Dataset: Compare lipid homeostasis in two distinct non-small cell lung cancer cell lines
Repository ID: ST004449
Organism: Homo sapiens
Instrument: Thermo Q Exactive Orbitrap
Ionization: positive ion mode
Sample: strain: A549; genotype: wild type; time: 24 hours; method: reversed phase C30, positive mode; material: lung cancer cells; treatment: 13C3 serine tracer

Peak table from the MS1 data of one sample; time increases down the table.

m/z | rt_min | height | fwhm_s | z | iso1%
273.254 | 1.93 | 2.9e5 | 10 | 1 | 16
486.364 | 1.93 | 2.8e5 | 11 | 1 | 29
588.433 | 1.93 | 2.5e5 | 11 | 1 | 31
529.382 | 1.93 | 1.6e5 | 15 | 2 | 45
334.222 | 1.93 | 1.6e5 | 10 | - | -
470.333 | 1.93 | 1.6e5 | 8 | - | -
398.311 | 1.94 | 2.3e5 | 12 | - | -
352.182 | 1.94 | 2.0e5 | 6 | - | -
580.416 | 1.94 | 1.6e5 | 14 | 2 | 61
227.201 | 1.94 | 1.6e5 | 12 | - | -
250.178 | 1.94 | 1.4e5 | 6 | - | -
254.211 | 1.94 | 1.4e5 | 10 | - | -
500.379 | 2.00 | 2.5e5 | 15 | - | -
544.406 | 2.00 | 2.2e5 | 11 | 1 | 31
456.353 | 2.00 | 2.1e5 | 8 | 1 | 29
792.569 | 2.00 | 1.9e5 | 13 | - | -
638.458 | 2.00 | 1.9e5 | 13 | - | -
690.502 | 2.00 | 1.9e5 | 9 | - | -
646.475 | 2.00 | 1.8e5 | 14 | 1 | 33
609.437 | 2.00 | 1.7e5 | 18 | - | -
748.542 | 2.00 | 1.7e5 | 16 | - | -
259.238 | 2.00 | 1.6e5 | 10 | - | -
317.280 | 2.00 | 1.4e5 | 6 | - | -
283.098 | 2.01 | 2.9e5 | 3 | - | -
558.422 | 2.01 | 2.0e5 | 7 | - | -
711.505 | 2.03 | 1.9e5 | 17 | - | -
558.402 | 2.03 | 1.5e5 | 16 | - | -
374.196 | 2.03 | 3.9e5 | 8 | 1 | 22
319.295 | 2.03 | 3.3e5 | 9 | - | -
298.274 | 2.03 | 3.2e5 | 63 | - | -
332.149 | 2.03 | 2.6e5 | 7 | 1 | 18
412.327 | 2.03 | 1.6e5 | 10 | - | -
353.078 | 2.03 | 1.5e5 | 6 | - | -
382.316 | 2.06 | 1.8e5 | 15 | - | -
660.468 | 2.07 | 2.2e5 | 13 | - | -
403.233 | 2.09 | 2.9e5 | 47 | 1 | 22
432.251 | 2.09 | 2.5e5 | 8 | - | -
689.492 | 2.09 | 2.5e5 | 14 | - | -
255.243 | 2.09 | 2.4e5 | 52 | - | -
674.989 | 2.09 | 1.6e5 | 14 | - | -
